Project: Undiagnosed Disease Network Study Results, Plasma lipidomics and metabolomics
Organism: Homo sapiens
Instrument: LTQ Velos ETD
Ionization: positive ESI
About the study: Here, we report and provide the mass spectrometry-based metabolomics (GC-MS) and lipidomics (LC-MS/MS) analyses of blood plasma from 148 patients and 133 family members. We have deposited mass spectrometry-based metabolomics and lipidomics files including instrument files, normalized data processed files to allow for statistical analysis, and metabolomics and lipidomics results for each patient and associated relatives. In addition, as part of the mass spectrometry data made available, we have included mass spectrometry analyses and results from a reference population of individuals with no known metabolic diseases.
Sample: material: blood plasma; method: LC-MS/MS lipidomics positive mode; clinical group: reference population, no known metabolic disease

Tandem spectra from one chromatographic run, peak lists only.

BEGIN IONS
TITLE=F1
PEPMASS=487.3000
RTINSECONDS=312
431.234 273
375.171 999
319.109 99
END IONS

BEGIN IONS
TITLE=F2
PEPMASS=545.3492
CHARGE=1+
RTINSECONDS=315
545.355 226
536.908 261
536.169 999
528.383 183
527.397 371
526.463 64
510.371 47
509.431 65
507.260 49
487.301 59
485.273 69
478.434 89
466.145 45
457.213 49
444.718 70
415.300 47
343.952 65
322.038 76
END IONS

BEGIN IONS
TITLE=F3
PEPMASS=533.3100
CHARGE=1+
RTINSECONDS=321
524.702 391
516.318 394
515.384 999
514.550 173
498.336 135
497.485 206
489.294 104
488.334 679
487.329 821
475.413 120
473.248 250
471.476 82
459.314 103
456.366 81
445.419 75
433.351 84
432.242 178
431.232 225
403.254 165
401.302 62
343.334 80
255.150 60
END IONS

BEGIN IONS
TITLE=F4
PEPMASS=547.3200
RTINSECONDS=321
538.365 215
530.308 434
529.386 999
528.547 235
512.298 136
511.435 124
503.200 94
501.428 85
499.185 106
489.268 105
487.153 264
485.309 61
473.376 62
471.352 53
470.298 66
459.331 107
449.282 66
447.083 72
433.295 54
417.333 236
403.222 54
280.236 60
END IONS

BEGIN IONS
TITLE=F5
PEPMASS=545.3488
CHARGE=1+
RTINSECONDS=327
536.963 216
536.089 363
528.304 350
527.380 999
526.563 231
513.449 112
510.289 195
509.447 158
501.264 96
497.390 102
487.283 182
485.149 149
478.776 98
478.174 104
457.358 98
444.934 175
441.254 106
415.305 201
387.375 91
372.244 115
371.249 105
355.250 116
END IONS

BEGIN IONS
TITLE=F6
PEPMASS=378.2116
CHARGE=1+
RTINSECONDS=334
361.213 556
360.356 999
343.213 297
342.396 204
318.099 198
248.200 340
237.001 145
231.150 134
157.138 565
142.078 115
141.156 378
125.128 136
123.136 323
115.065 419
113.123 429
111.103 200
109.070 142
101.046 267
99.078 638
97.094 443
95.092 260
82.978 126
END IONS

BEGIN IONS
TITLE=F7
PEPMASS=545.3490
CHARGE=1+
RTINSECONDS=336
540.639 51
502.259 60
482.854 59
331.283 43
274.264 464
273.261 999
272.258 677
272.214 42
223.181 52
212.936 64
184.076 48
141.179 43
124.990 41
END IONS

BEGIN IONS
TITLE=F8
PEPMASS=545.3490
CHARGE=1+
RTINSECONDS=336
528.301 60
527.423 243
526.547 48
509.348 45
485.411 47
459.123 93
444.668 70
415.300 58
274.335 188
273.273 999
272.292 939
END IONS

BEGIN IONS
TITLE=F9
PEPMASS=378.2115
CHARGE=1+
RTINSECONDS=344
361.297 568
360.307 999
343.131 188
342.248 102
341.350 109
318.184 186
315.162 88
290.210 84
273.305 74
265.198 162
248.214 510
171.080 98
157.061 392
155.166 87
142.172 157
141.124 385
139.120 100
137.164 94
115.137 434
113.111 325
101.097 149
85.121 82
END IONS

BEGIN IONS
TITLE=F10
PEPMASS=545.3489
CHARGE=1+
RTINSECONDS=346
537.080 101
535.949 168
528.390 337
527.503 999
526.618 244
513.454 79
510.421 160
509.433 141
501.428 133
487.363 144
485.409 188
471.298 75
469.747 80
468.399 75
457.300 112
454.313 71
445.473 189
415.262 139
370.805 73
311.289 69
272.321 187
184.121 117
END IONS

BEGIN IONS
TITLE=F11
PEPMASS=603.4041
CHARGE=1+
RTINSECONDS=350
585.440 51
559.432 91
545.382 999
515.426 83
491.322 248
321.235 144
277.232 127
177.102 59
END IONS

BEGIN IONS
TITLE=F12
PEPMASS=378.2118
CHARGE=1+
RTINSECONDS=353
361.193 571
360.412 999
359.341 350
343.306 193
342.405 113
332.364 203
318.327 108
311.318 133
290.361 122
271.120 99
248.115 329
159.168 97
157.088 350
155.171 142
153.123 102
141.131 254
137.131 100
125.059 93
115.084 347
113.075 327
111.087 229
99.086 489
END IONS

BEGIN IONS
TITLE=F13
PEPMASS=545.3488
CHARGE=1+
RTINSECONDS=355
528.324 542
527.425 999
526.472 745
510.446 284
509.461 194
499.360 122
487.346 157
485.396 121
484.687 116
468.398 105
457.351 202
424.141 117
415.333 182
359.280 84
355.185 119
325.382 165
313.126 148
297.305 88
283.344 90
253.290 92
195.136 107
184.107 100
END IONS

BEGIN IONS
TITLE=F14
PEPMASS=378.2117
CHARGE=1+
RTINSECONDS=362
361.263 806
360.272 999
359.327 327
343.362 144
332.321 156
318.161 158
301.272 140
248.093 270
231.263 101
171.141 129
157.158 367
141.056 281
125.042 94
123.119 227
116.106 96
115.034 414
113.136 290
111.058 199
101.100 181
99.064 474
97.092 375
95.111 151
END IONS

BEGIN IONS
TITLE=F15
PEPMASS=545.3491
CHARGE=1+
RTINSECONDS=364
528.385 418
527.431 999
526.404 846
510.427 111
509.400 182
499.485 75
487.357 88
485.358 178
471.388 63
469.320 68
457.209 64
451.334 55
441.260 61
415.269 83
385.379 53
371.446 51
361.306 57
357.428 53
227.107 58
185.117 55
184.098 193
181.145 47
END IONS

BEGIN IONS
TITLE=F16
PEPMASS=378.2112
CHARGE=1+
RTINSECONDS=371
361.267 428
360.321 999
359.329 448
343.344 169
342.375 214
332.356 121
327.367 135
322.168 105
318.240 136
286.998 141
248.248 338
231.182 114
177.193 148
157.151 471
141.112 219
137.145 144
123.159 186
113.050 366
111.118 176
109.073 214
101.111 308
99.025 545
END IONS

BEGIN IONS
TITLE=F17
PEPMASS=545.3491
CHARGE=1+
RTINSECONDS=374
528.411 402
527.462 999
526.741 399
510.434 151
509.533 68
487.402 118
485.213 146
478.003 62
471.396 125
469.399 79
457.546 78
427.313 63
415.323 128
371.166 65
357.274 76
313.231 64
307.256 59
255.223 110
251.291 85
229.185 65
184.141 66
181.196 61
END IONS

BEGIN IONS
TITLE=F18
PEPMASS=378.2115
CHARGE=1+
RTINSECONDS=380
369.321 110
361.267 589
360.307 999
343.356 170
342.302 86
320.322 99
318.188 127
248.239 325
171.178 84
157.089 273
155.142 121
141.187 155
131.141 84
125.165 127
123.158 299
115.051 336
113.108 244
111.152 159
109.112 110
101.116 240
99.109 540
95.117 132
END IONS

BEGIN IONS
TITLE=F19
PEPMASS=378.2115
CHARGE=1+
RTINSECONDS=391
363.323 88
361.204 556
360.361 999
359.359 397
343.253 118
342.342 255
320.303 88
319.153 98
318.194 205
315.112 97
248.238 294
157.088 312
142.125 127
141.152 160
137.120 150
115.115 423
113.136 320
111.143 280
101.036 364
99.059 473
97.012 464
95.038 244
END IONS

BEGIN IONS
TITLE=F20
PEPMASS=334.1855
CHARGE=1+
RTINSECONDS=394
317.122 999
316.216 806
299.136 191
280.327 134
258.988 113
229.073 119
215.146 158
204.073 129
187.130 143
171.071 284
169.087 246
156.991 251
155.135 122
149.164 133
141.149 103
123.123 136
115.100 219
113.114 240
111.104 115
109.139 173
101.136 300
99.114 192
END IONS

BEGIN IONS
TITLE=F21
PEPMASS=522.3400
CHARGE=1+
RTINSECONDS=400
504.336 41
186.078 280
185.077 399
184.073 999
END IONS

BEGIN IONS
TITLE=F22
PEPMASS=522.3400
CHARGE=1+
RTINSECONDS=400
504.382 982
503.393 395
502.409 41
186.062 230
185.083 405
184.087 999
END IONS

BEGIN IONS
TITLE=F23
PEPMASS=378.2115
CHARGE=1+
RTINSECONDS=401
361.332 548
360.322 999
359.356 459
343.183 197
342.362 150
318.285 301
248.171 233
231.151 132
195.136 91
159.095 88
157.039 391
155.139 101
141.169 244
131.031 99
125.076 93
123.146 247
115.099 336
113.128 400
111.103 300
109.112 145
101.060 263
99.121 524
END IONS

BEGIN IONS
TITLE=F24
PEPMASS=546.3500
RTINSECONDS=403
546.344 201
528.335 67
527.332 197
186.078 75
185.077 245
184.073 999
105.110 95
104.107 410
END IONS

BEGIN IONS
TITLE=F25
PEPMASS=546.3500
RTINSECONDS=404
528.341 155
527.393 999
185.088 54
184.083 223
END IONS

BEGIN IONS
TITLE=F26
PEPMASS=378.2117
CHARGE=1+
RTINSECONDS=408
361.206 730
360.261 999
359.404 384
343.304 246
320.268 160
318.099 200
290.302 135
248.298 319
159.162 122
157.129 327
142.136 140
141.164 186
137.136 143
123.045 226
115.118 360
113.095 330
111.128 159
109.150 110
101.138 131
99.067 587
97.119 379
95.129 163
END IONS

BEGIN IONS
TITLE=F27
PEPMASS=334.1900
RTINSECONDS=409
317.237 999
316.318 837
299.306 152
276.200 159
274.120 118
271.326 128
260.309 75
215.072 176
204.227 95
169.182 274
167.180 177
157.161 192
153.167 69
149.068 110
141.140 146
139.046 73
131.103 80
111.142 141
109.065 121
101.045 390
99.129 231
85.086 70
END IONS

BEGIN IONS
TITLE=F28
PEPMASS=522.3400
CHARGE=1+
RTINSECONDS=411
522.345 209
504.334 92
186.078 226
185.077 366
184.073 999
105.110 128
104.107 427
END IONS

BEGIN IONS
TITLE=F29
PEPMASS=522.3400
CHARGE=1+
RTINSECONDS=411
504.383 999
503.427 999
502.551 54
186.100 59
185.052 135
184.061 385
END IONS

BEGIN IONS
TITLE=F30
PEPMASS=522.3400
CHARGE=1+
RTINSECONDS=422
504.416 999
503.486 190
486.507 63
485.467 53
461.267 137
185.087 73
184.090 170
END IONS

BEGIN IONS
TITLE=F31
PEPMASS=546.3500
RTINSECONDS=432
546.355 462
528.345 152
184.073 999
104.107 467
END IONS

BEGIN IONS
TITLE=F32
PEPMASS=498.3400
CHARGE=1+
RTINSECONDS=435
186.077 268
185.077 405
184.073 999
104.107 55
END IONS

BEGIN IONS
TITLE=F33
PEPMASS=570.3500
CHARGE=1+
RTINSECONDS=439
570.355 121
552.345 84
511.269 82
510.267 72
184.073 999
104.107 499
END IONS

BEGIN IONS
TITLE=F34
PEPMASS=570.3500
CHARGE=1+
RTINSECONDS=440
553.457 190
552.434 999
511.356 53
510.324 151
184.061 188
END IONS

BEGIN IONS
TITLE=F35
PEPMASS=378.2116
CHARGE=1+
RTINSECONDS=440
361.242 782
360.307 999
359.280 379
343.236 173
335.940 117
315.253 120
289.278 145
231.191 136
195.240 186
159.065 130
157.130 341
141.147 176
139.164 116
133.170 103
123.083 190
115.072 371
113.066 224
111.032 143
101.097 211
99.075 406
97.133 328
95.031 138
END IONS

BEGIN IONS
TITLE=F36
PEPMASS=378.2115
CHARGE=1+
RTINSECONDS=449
361.334 949
360.343 999
359.326 514
343.265 157
342.361 161
331.316 100
327.038 93
318.284 151
315.233 179
290.289 89
248.212 327
195.241 184
157.055 483
142.116 124
141.188 221
139.163 101
137.102 112
123.139 265
113.039 355
111.150 259
99.120 434
97.124 318
END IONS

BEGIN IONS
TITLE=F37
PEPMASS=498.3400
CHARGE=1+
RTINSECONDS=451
498.345 133
480.335 55
479.332 64
186.077 134
185.077 322
184.073 999
105.110 100
104.107 394
END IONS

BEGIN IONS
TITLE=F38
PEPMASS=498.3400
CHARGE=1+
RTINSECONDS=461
498.346 123
480.334 63
186.077 241
185.077 344
184.073 999
105.110 136
104.107 407
END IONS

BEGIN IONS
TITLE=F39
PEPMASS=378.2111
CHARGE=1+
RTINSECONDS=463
361.320 604
360.347 999
343.330 142
342.344 66
320.261 76
318.331 186
315.353 66
311.247 58
289.287 74
284.218 94
270.922 66
248.137 193
231.116 79
219.157 80
195.191 233
157.045 301
155.181 113
139.183 95
123.134 207
115.061 282
113.127 225
95.132 101
END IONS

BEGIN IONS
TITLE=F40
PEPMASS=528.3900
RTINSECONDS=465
528.392 375
510.382 111
184.073 999
104.107 408
END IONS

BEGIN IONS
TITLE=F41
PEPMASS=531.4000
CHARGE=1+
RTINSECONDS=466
513.395 94
512.392 71
186.078 182
185.077 326
184.073 999
105.110 118
104.107 413
END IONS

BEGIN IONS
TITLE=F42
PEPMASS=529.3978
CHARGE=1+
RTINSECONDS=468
512.391 95
511.387 45
185.077 173
184.073 999
105.110 62
104.107 388
END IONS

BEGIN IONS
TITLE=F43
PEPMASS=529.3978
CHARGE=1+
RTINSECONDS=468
512.440 905
511.475 999
185.032 56
184.070 442
END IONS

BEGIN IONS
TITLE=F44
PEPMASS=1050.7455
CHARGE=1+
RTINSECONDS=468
529.398 551
522.355 540
511.388 102
504.344 97
184.073 999
104.107 603
END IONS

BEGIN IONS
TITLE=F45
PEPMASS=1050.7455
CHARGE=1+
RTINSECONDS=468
632.546 318
625.472 334
543.421 69
536.397 73
529.416 999
528.576 53
522.393 943
511.418 163
504.375 154
END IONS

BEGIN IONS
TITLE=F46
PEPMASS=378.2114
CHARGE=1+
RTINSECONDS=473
361.301 632
360.267 999
359.334 342
342.874 230
318.237 140
315.214 102
311.245 102
290.148 126
248.225 123
196.203 117
195.177 381
159.167 139
157.135 263
141.136 233
137.146 132
132.998 95
125.093 106
115.126 270
113.000 255
111.085 217
99.053 569
97.127 319
END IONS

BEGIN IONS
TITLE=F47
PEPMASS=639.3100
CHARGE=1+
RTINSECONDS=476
639.311 148
583.248 999
582.245 390
527.186 292
526.183 191
395.091 71
394.089 97
393.086 65
END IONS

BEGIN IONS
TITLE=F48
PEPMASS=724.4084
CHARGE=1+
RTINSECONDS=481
713.322 388
707.544 859
706.498 999
705.638 588
690.665 270
689.568 269
687.950 220
675.423 350
665.479 232
664.683 289
663.493 672
643.563 414
638.456 318
636.461 252
624.232 272
534.373 234
519.368 243
493.405 373
491.115 363
480.369 316
478.389 309
292.097 264
END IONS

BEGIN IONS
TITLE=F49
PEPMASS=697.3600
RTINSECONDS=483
659.285 999
638.519 327
525.163 423
506.539 307
469.107 389
446.039 303
319.382 339
311.297 293
250.277 298
215.990 289
209.077 401
186.076 276
184.074 962
181.084 405
137.057 291
134.882 259
133.085 543
123.042 414
97.069 235
END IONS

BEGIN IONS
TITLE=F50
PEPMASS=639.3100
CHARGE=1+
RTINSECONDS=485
639.310 159
583.248 999
582.245 232
527.186 307
526.182 150
395.091 71
394.089 61
393.084 41
END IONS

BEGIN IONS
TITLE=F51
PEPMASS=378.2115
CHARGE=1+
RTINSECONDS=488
361.252 80
360.284 102
359.282 54
320.272 47
319.185 999
157.051 42
113.067 40
98.991 51
97.121 46
END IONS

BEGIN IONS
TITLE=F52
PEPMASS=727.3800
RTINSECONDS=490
727.384 428
670.335 219
669.330 999
614.272 70
613.268 364
557.203 41
369.182 95
END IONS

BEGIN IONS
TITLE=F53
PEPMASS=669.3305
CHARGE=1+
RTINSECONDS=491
669.332 283
614.273 169
613.270 738
558.210 97
557.207 500
501.144 42
370.186 130
369.183 999
313.120 334
283.110 141
245.094 89
181.026 224
END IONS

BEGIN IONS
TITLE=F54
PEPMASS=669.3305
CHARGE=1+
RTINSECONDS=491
613.392 999
557.322 110
369.368 107
END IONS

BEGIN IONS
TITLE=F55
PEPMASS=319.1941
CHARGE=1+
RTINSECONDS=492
302.179 489
301.225 999
300.348 96
283.267 116
277.185 100
273.268 154
263.117 62
261.195 197
259.214 127
245.285 60
243.221 63
205.126 55
179.198 60
165.210 65
163.110 85
158.061 75
157.164 107
151.141 228
149.154 74
123.130 84
99.086 87
97.040 94
END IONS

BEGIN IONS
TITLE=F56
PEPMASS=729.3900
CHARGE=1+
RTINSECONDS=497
671.405 999
670.451 775
669.489 102
END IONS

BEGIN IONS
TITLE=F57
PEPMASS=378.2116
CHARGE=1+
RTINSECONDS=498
361.209 547
360.272 602
359.404 216
343.222 202
342.320 119
320.241 91
319.218 999
318.278 153
248.086 190
231.121 111
196.171 150
195.136 289
157.094 247
141.111 132
123.098 162
112.994 180
111.009 206
109.038 130
101.140 183
99.040 322
97.094 242
95.123 88
END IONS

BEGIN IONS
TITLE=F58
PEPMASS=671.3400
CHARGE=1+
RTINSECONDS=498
671.330 317
615.274 614
614.271 999
613.266 118
559.211 304
558.208 561
557.206 158
371.188 288
370.185 893
369.182 660
315.125 57
314.123 229
313.119 246
284.112 81
283.109 96
246.096 45
245.093 88
182.029 56
181.026 221
END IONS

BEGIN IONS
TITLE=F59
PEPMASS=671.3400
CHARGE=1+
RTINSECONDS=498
615.295 440
614.442 999
613.657 186
558.310 63
370.250 57
369.230 40
END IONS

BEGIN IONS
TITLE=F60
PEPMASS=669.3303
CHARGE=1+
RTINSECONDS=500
669.330 322
613.268 817
557.206 524
369.182 999
313.120 331
283.109 120
245.093 80
181.026 199
END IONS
